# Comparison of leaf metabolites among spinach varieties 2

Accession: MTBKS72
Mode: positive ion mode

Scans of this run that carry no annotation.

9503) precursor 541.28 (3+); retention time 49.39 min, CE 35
{491.64, 12}
{509.98, 8}
{525.96, 7}
{680.50, 7}
{736.88, 100}

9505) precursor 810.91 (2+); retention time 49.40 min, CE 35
{666.13, 13}
{679.90, 29}
{680.54, 24}
{722.81, 14}
{727.84, 5}
{736.63, 100}
{737.44, 8}
{788.15, 19}
{793.49, 8}
{1065.51, 8}
{1066.53, 4}
{1164.54, 17}
{1165.58, 10}
{1221.57, 6}

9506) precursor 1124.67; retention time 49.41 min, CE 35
{994.55, 7}
{995.54, 8}
{1038.66, 4}
{1065.64, 92}
{1066.66, 100}
{1105.67, 21}
{1106.68, 24}

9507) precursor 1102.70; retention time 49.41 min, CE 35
{485.33, 21}
{486.32, 18}
{487.32, 7}
{607.27, 11}
{647.31, 31}
{648.32, 25}
{665.33, 100}
{666.40, 73}
{892.44, 9}
{971.66, 7}
{1043.29, 9}
{1044.45, 22}
{1083.73, 24}
{1084.61, 36}

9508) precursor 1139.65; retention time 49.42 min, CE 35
{1010.55, 4}
{1081.57, 100}
{1121.61, 38}

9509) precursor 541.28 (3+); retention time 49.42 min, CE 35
{491.72, 12}
{498.12, 4}
{509.88, 14}
{526.10, 12}
{680.26, 5}
{736.76, 100}
{737.42, 24}

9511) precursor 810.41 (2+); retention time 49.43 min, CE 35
{666.05, 21}
{680.09, 72}
{681.07, 8}
{722.63, 17}
{728.10, 7}
{736.35, 100}
{737.03, 84}
{787.84, 13}
{788.52, 18}
{793.20, 13}
{1065.56, 11}
{1164.56, 29}
{1165.59, 12}
{1221.66, 12}

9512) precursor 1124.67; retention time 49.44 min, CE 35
{994.54, 4}
{995.54, 7}
{1065.64, 47}
{1066.65, 100}
{1096.67, 4}
{1105.63, 10}
{1106.65, 24}

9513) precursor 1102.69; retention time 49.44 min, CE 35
{339.33, 7}
{485.32, 15}
{486.30, 29}
{487.33, 9}
{607.29, 7}
{608.31, 9}
{647.36, 16}
{648.25, 26}
{665.25, 73}
{666.35, 100}
{892.57, 12}
{971.31, 8}
{1044.34, 34}
{1084.56, 39}

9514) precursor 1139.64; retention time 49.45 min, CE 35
{1081.62, 100}
{1121.65, 42}

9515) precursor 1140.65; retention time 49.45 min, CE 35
{1081.62, 61}
{1082.60, 100}
{1121.64, 19}
{1122.66, 44}

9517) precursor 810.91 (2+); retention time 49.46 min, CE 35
{666.07, 12}
{679.86, 33}
{680.48, 24}
{722.33, 8}
{723.01, 8}
{727.75, 5}
{736.57, 100}
{737.43, 10}
{788.12, 16}
{793.45, 9}
{1065.41, 6}
{1164.57, 20}
{1165.58, 9}
{1221.61, 8}

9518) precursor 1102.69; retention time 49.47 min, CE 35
{339.17, 10}
{485.28, 22}
{486.34, 21}
{607.38, 9}
{647.33, 29}
{648.42, 41}
{665.31, 76}
{666.31, 100}
{892.50, 11}
{893.54, 10}
{971.52, 11}
{1044.39, 29}
{1083.61, 10}
{1084.57, 54}

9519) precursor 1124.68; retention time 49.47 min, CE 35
{994.67, 6}
{995.62, 7}
{1065.65, 63}
{1066.63, 100}
{1105.64, 12}
{1106.65, 25}

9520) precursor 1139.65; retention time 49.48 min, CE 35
{1010.54, 5}
{1081.58, 100}
{1121.62, 41}

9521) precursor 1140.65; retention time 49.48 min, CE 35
{1010.54, 5}
{1011.57, 4}
{1081.66, 100}
{1082.62, 97}
{1121.63, 36}
{1122.64, 44}

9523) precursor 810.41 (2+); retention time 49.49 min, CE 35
{666.05, 12}
{679.77, 26}
{680.48, 23}
{722.38, 7}
{723.02, 6}
{736.59, 100}
{737.44, 11}
{787.88, 9}
{788.53, 8}
{793.47, 9}
{1065.51, 6}
{1164.58, 15}
{1165.53, 12}
{1221.56, 5}

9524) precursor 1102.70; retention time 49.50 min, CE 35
{485.30, 21}
{486.32, 20}
{607.23, 7}
{608.38, 14}
{647.28, 22}
{648.29, 30}
{665.25, 68}
{666.38, 100}
{892.52, 11}
{893.47, 10}
{971.51, 6}
{989.28, 8}
{1044.59, 20}
{1084.52, 42}

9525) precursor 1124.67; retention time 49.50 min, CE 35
{994.69, 5}
{995.65, 6}
{1065.65, 58}
{1066.63, 100}
{1105.72, 12}
{1106.73, 22}

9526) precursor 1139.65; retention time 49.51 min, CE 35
{1081.59, 100}
{1121.64, 39}

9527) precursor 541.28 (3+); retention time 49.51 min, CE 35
{491.70, 16}
{498.07, 4}
{509.85, 11}
{525.95, 11}
{583.28, 5}
{680.15, 8}
{736.52, 36}
{737.16, 100}

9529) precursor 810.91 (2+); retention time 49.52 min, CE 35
{666.14, 11}
{679.81, 23}
{680.49, 22}
{722.31, 6}
{723.10, 7}
{736.60, 100}
{737.50, 11}
{788.19, 26}
{793.25, 6}
{801.66, 5}
{1065.59, 8}
{1164.55, 15}
{1165.58, 7}
{1221.62, 9}

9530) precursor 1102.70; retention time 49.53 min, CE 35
{485.40, 19}
{486.41, 13}
{607.38, 8}
{647.29, 26}
{648.37, 16}
{665.33, 100}
{666.29, 55}
{892.34, 9}
{893.43, 7}
{971.49, 8}
{1043.33, 10}
{1044.42, 15}
{1083.63, 15}
{1084.61, 32}

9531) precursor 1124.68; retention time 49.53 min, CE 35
{994.60, 8}
{995.64, 6}
{1038.68, 4}
{1065.70, 98}
{1066.65, 100}
{1105.71, 22}
{1106.71, 26}

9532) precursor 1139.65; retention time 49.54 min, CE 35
{1081.54, 100}
{1121.60, 39}

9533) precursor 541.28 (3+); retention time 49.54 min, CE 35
{491.64, 15}
{509.90, 9}
{526.00, 7}
{736.76, 100}
{737.42, 31}

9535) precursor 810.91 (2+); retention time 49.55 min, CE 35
{665.87, 13}
{666.52, 10}
{680.08, 89}
{680.95, 13}
{722.72, 21}
{736.29, 100}
{737.02, 89}
{788.12, 33}
{793.28, 8}
{994.55, 8}
{1065.56, 15}
{1164.51, 28}
{1165.54, 16}
{1221.61, 12}

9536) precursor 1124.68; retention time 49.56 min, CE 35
{994.51, 5}
{995.57, 7}
{1065.70, 64}
{1066.66, 100}
{1096.68, 4}
{1105.70, 14}
{1106.70, 28}

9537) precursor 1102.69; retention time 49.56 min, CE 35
{485.39, 21}
{486.32, 21}
{487.21, 5}
{607.31, 9}
{608.46, 10}
{647.34, 23}
{648.38, 35}
{665.29, 70}
{666.30, 100}
{892.41, 9}
{893.43, 8}
{1044.54, 21}
{1084.32, 25}
{1084.92, 21}

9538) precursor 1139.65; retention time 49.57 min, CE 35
{1081.60, 100}
{1121.64, 36}

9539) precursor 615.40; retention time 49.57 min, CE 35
{247.24, 8}
{261.31, 8}
{287.38, 7}
{299.31, 8}
{311.41, 7}
{389.13, 11}
{415.30, 10}
{429.28, 15}
{497.37, 8}
{522.53, 7}
{557.34, 33}
{579.25, 8}
{596.66, 20}
{597.51, 100}

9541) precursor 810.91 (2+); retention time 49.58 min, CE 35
{666.02, 12}
{679.86, 31}
{680.53, 25}
{722.69, 14}
{727.76, 6}
{736.55, 100}
{737.44, 7}
{787.85, 8}
{788.60, 12}
{793.19, 13}
{1065.44, 8}
{1164.55, 19}
{1165.59, 9}
{1221.54, 5}

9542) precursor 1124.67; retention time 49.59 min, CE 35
{994.62, 7}
{995.65, 7}
{1065.68, 100}
{1066.65, 93}
{1105.71, 24}
{1106.68, 23}

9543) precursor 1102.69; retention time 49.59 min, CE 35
{339.26, 9}
{485.30, 27}
{486.32, 20}
{608.59, 8}
{647.32, 28}
{648.42, 26}
{665.29, 79}
{666.43, 100}
{892.49, 11}
{971.46, 6}
{1044.42, 30}
{1074.11, 7}
{1083.92, 7}
{1084.72, 37}

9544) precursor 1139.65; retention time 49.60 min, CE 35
{1010.50, 4}
{1081.60, 100}
{1121.63, 39}

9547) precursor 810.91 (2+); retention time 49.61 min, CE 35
{666.08, 24}
{680.11, 86}
{722.45, 11}
{723.05, 12}
{727.76, 8}
{736.33, 100}
{737.13, 85}
{787.86, 16}
{788.47, 13}
{793.22, 12}
{1065.50, 11}
{1164.53, 31}
{1165.55, 14}
{1221.54, 11}

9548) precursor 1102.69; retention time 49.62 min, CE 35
{485.36, 25}
{486.32, 13}
{607.41, 11}
{608.44, 7}
{647.40, 34}
{648.34, 32}
{665.33, 81}
{666.41, 100}
{892.52, 10}
{893.47, 7}
{971.48, 12}
{1044.54, 38}
{1083.96, 14}
{1084.77, 50}

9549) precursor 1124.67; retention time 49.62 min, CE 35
{994.61, 8}
{995.66, 9}
{1065.66, 99}
{1066.65, 100}
{1095.71, 4}
{1096.77, 5}
{1105.66, 22}
{1106.62, 25}

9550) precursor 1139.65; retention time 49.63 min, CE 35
{1081.59, 100}
{1121.62, 39}

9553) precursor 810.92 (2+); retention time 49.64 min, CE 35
{666.08, 19}
{679.84, 49}
{680.53, 37}
{722.67, 19}
{736.37, 100}
{737.02, 79}
{787.89, 19}
{788.73, 14}
{793.26, 11}
{1065.48, 13}
{1066.48, 7}
{1164.52, 25}
{1165.58, 17}
{1221.66, 10}

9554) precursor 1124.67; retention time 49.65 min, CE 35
{994.66, 6}
{995.74, 6}
{1065.71, 80}
{1066.67, 100}
{1096.75, 5}
{1105.69, 17}
{1106.70, 25}

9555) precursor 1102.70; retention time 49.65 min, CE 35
{485.33, 29}
{486.34, 16}
{607.28, 11}
{608.33, 8}
{647.30, 37}
{648.39, 37}
{665.32, 100}
{666.32, 84}
{892.36, 17}
{893.41, 8}
{1043.39, 9}
{1044.40, 21}
{1083.49, 13}
{1084.53, 49}

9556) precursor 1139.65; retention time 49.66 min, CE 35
{1010.64, 5}
{1081.58, 100}
{1121.62, 39}

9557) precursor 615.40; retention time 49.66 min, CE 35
{261.22, 16}
{273.33, 14}
{297.26, 9}
{299.38, 8}
{389.40, 13}
{415.32, 19}
{429.28, 25}
{522.75, 9}
{540.07, 8}
{557.35, 49}
{579.41, 9}
{583.43, 8}
{596.67, 47}
{597.49, 100}

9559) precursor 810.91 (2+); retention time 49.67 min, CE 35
{666.13, 14}
{680.08, 48}
{680.90, 5}
{722.63, 12}
{736.52, 100}
{737.39, 11}
{787.97, 12}
{788.71, 10}
{793.19, 5}
{1066.48, 6}
{1164.50, 17}
{1165.46, 10}
{1221.50, 7}
{1222.52, 6}

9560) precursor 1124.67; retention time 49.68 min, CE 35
{994.63, 7}
{995.65, 7}
{1037.72, 4}
{1065.66, 93}
{1066.65, 100}
{1096.72, 4}
{1105.67, 21}
{1106.67, 23}

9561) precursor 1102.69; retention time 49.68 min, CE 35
{485.31, 18}
{486.28, 16}
{504.43, 7}
{607.32, 8}
{608.36, 12}
{647.29, 22}
{648.43, 27}
{665.28, 72}
{666.39, 100}
{892.41, 9}
{893.35, 10}
{971.55, 12}
{1044.42, 23}
{1084.67, 57}

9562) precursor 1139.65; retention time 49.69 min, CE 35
{1081.61, 100}
{1121.60, 39}

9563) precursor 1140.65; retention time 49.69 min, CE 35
{1081.64, 65}
{1082.63, 100}
{1121.61, 22}
{1122.64, 41}

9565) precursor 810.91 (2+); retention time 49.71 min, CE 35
{666.09, 21}
{679.84, 52}
{680.52, 42}
{722.66, 21}
{727.73, 8}
{736.34, 98}
{736.96, 100}
{787.91, 18}
{788.64, 22}
{793.09, 13}
{1065.50, 12}
{1164.55, 32}
{1165.64, 17}
{1221.55, 12}

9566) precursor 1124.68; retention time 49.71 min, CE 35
{994.56, 8}
{995.61, 7}
{1038.72, 4}
{1065.72, 96}
{1066.66, 100}
{1096.67, 4}
{1105.72, 21}
{1106.66, 23}

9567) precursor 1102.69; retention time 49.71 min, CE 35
{339.17, 7}
{485.33, 26}
{486.36, 19}
{607.42, 10}
{647.32, 31}
{648.32, 22}
{665.35, 100}
{666.34, 60}
{892.46, 10}
{971.47, 8}
{1043.39, 8}
{1044.41, 14}
{1083.73, 22}
{1084.65, 31}

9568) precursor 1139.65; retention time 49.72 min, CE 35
{1010.60, 4}
{1081.56, 100}
{1121.63, 40}

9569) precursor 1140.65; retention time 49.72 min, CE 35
{1081.59, 69}
{1082.61, 100}
{1121.62, 24}
{1122.64, 43}

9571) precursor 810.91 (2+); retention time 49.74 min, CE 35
{666.10, 9}
{680.08, 57}
{680.91, 6}
{722.38, 12}
{723.08, 8}
{736.57, 100}
{737.50, 12}
{788.09, 20}
{793.17, 10}
{801.84, 6}
{1065.54, 10}
{1164.57, 17}
{1165.63, 10}
{1221.70, 9}

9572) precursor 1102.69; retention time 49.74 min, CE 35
{485.31, 22}
{486.35, 22}
{607.32, 9}
{608.31, 10}
{647.27, 40}
{648.40, 27}
{665.25, 97}
{666.34, 100}
{892.55, 15}
{971.54, 10}
{989.50, 9}
{1044.52, 27}
{1083.61, 12}
{1084.62, 46}

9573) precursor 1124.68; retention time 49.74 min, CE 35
{994.61, 6}
{995.62, 8}
{1065.63, 77}
{1066.63, 100}
{1105.69, 17}
{1106.67, 25}

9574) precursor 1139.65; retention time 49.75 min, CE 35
{1081.64, 100}
{1121.65, 37}

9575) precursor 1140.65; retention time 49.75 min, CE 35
{1081.64, 70}
{1082.60, 100}
{1121.62, 26}
{1122.63, 40}

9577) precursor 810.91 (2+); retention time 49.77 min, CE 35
{666.04, 14}
{679.80, 25}
{680.45, 25}
{722.39, 8}
{723.02, 8}
{736.59, 100}
{737.53, 6}
{788.18, 17}
{793.33, 9}
{801.67, 6}
{1065.48, 8}
{1164.49, 16}
{1165.54, 9}
{1221.58, 6}

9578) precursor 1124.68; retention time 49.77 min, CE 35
{995.61, 6}
{1038.63, 4}
{1065.73, 58}
{1066.68, 100}
{1105.73, 14}
{1106.68, 25}

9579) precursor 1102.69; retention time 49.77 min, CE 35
{485.30, 26}
{486.33, 20}
{607.36, 9}
{608.38, 10}
{647.30, 34}
{648.36, 21}
{665.26, 100}
{666.25, 65}
{892.44, 15}
{971.53, 8}
{1043.48, 10}
{1044.52, 19}
{1083.56, 22}
{1084.63, 47}

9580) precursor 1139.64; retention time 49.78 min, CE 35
{1010.53, 4}
{1081.57, 100}
{1121.62, 36}

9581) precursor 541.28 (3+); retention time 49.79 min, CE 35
{491.74, 17}
{498.31, 5}
{510.14, 16}
{526.08, 6}
{680.48, 8}
{736.81, 100}
{737.45, 60}

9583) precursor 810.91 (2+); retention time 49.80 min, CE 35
{665.87, 14}
{666.61, 10}
{680.09, 97}
{722.59, 20}
{727.72, 7}
{736.34, 100}
{737.03, 87}
{788.14, 39}
{793.19, 13}
{794.07, 8}
{1065.52, 14}
{1164.52, 29}
{1165.58, 18}
{1221.59, 12}

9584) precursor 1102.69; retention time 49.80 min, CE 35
{485.34, 18}
{486.30, 21}
{487.30, 8}
{607.40, 8}
{608.36, 11}
{647.34, 32}
{648.29, 39}
{665.30, 94}
{666.25, 100}
{892.48, 17}
{971.61, 10}
{1044.51, 18}
{1083.95, 9}
{1084.72, 51}

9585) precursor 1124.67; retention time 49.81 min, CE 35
{994.60, 7}
{995.65, 7}
{1038.78, 5}
{1065.70, 98}
{1066.65, 100}
{1105.68, 21}
{1106.69, 27}

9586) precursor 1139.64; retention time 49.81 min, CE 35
{1081.57, 100}
{1121.58, 39}

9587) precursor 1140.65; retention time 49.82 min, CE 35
{1081.65, 84}
{1082.58, 100}
{1121.65, 31}
{1122.66, 37}

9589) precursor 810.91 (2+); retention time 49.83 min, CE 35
{666.07, 15}
{679.85, 33}
{680.51, 26}
{722.68, 13}
{736.58, 100}
{737.50, 9}
{787.85, 9}
{788.56, 12}
{793.26, 9}
{801.68, 5}
{1065.58, 7}
{1164.56, 18}
{1165.58, 9}
{1221.64, 7}

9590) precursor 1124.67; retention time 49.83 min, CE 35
{994.64, 6}
{995.69, 7}
{1065.72, 100}
{1066.62, 90}
{1105.74, 24}
{1106.71, 23}

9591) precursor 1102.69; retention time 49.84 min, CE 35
{485.32, 26}
{486.28, 18}
{607.31, 11}
{647.34, 32}
{648.34, 18}
{665.27, 100}
{666.28, 61}
{891.51, 10}
{892.48, 11}
{971.50, 7}
{1043.39, 13}
{1044.51, 14}
{1083.58, 20}
{1084.62, 36}

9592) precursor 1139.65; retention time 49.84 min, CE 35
{1010.51, 4}
{1081.56, 100}
{1121.57, 38}

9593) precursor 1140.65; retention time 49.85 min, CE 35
{1081.61, 46}
{1082.60, 100}
{1121.58, 17}
{1122.64, 40}

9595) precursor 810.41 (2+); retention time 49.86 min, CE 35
{666.14, 25}
{679.88, 42}
{680.51, 42}
{722.65, 21}
{727.67, 8}
{736.38, 100}
{737.02, 81}
{788.17, 31}
{793.95, 8}
{994.51, 7}
{1065.51, 11}
{1164.52, 28}
{1165.62, 16}
{1221.62, 14}

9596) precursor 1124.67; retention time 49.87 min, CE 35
{994.61, 4}
{995.60, 8}
{1065.78, 63}
{1066.70, 100}
{1096.71, 4}
{1105.67, 11}
{1106.65, 31}

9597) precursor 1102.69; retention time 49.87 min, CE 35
{485.31, 21}
{486.30, 19}
{607.43, 7}
{608.31, 8}
{647.25, 22}
{648.30, 28}
{665.27, 79}
{666.26, 100}
{892.51, 14}
{971.57, 10}
{1043.79, 8}
{1044.61, 21}
{1083.78, 7}
{1084.60, 33}

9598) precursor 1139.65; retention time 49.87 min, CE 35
{1010.55, 4}
{1081.60, 100}
{1121.61, 36}

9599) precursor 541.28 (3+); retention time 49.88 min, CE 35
{491.63, 12}
{509.87, 7}
{526.05, 5}
{680.33, 5}
{736.93, 100}

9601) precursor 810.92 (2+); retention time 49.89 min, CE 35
{665.83, 10}
{666.54, 11}
{680.08, 77}
{681.00, 10}
{722.69, 23}
{727.89, 11}
{736.39, 100}
{737.02, 65}
{788.13, 27}
{793.25, 13}
{1065.49, 10}
{1164.53, 23}
{1165.53, 13}
{1221.53, 13}

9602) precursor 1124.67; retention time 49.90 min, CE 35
{995.68, 7}
{1038.71, 4}
{1065.81, 35}
{1066.73, 100}
{1105.69, 6}
{1106.68, 25}

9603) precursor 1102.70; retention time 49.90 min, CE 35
{485.39, 23}
{486.30, 30}
{607.37, 9}
{608.35, 11}
{647.28, 25}
{648.37, 29}
{665.30, 91}
{666.28, 100}
{891.73, 9}
{892.52, 11}
{893.34, 9}
{1044.48, 29}
{1083.96, 12}
{1084.72, 47}

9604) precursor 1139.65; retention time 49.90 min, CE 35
{1010.59, 5}
{1081.57, 100}
{1121.57, 39}

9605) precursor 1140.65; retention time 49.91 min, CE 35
{1011.55, 5}
{1081.66, 100}
{1082.63, 89}
{1121.66, 36}
{1122.65, 41}

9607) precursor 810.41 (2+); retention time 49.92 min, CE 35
{665.99, 21}
{680.13, 93}
{722.68, 22}
{727.47, 7}
{728.16, 8}
{736.27, 100}
{737.01, 92}
{788.17, 26}
{793.17, 16}
{1065.50, 12}
{1164.56, 29}
{1165.49, 17}
{1221.56, 11}
{1222.61, 8}

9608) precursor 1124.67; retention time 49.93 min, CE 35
{994.63, 7}
{995.68, 7}
{1065.71, 99}
{1066.66, 100}
{1105.72, 23}
{1106.67, 26}

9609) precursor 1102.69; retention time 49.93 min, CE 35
{339.26, 8}
{485.35, 19}
{486.35, 16}
{607.37, 12}
{608.43, 8}
{647.35, 24}
{648.40, 24}
{665.29, 73}
{666.34, 100}
{892.50, 9}
{971.52, 9}
{1044.47, 23}
{1083.68, 16}
{1084.67, 43}

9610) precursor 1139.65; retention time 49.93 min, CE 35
{1081.59, 100}
{1121.62, 39}

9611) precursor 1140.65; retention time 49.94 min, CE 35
{1081.65, 65}
{1082.63, 100}
{1121.77, 29}
{1122.69, 32}

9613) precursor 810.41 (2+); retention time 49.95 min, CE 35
{666.03, 17}
{680.08, 90}
{722.62, 15}
{727.70, 7}
{736.33, 100}
{737.05, 70}
{788.17, 29}
{793.07, 10}
{801.76, 8}
{1065.47, 12}
{1164.58, 30}
{1165.61, 16}
{1221.61, 12}
{1222.75, 8}

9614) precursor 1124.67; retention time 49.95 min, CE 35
{994.61, 8}
{995.63, 6}
{1065.68, 100}
{1066.66, 96}
{1105.70, 22}
{1106.66, 23}
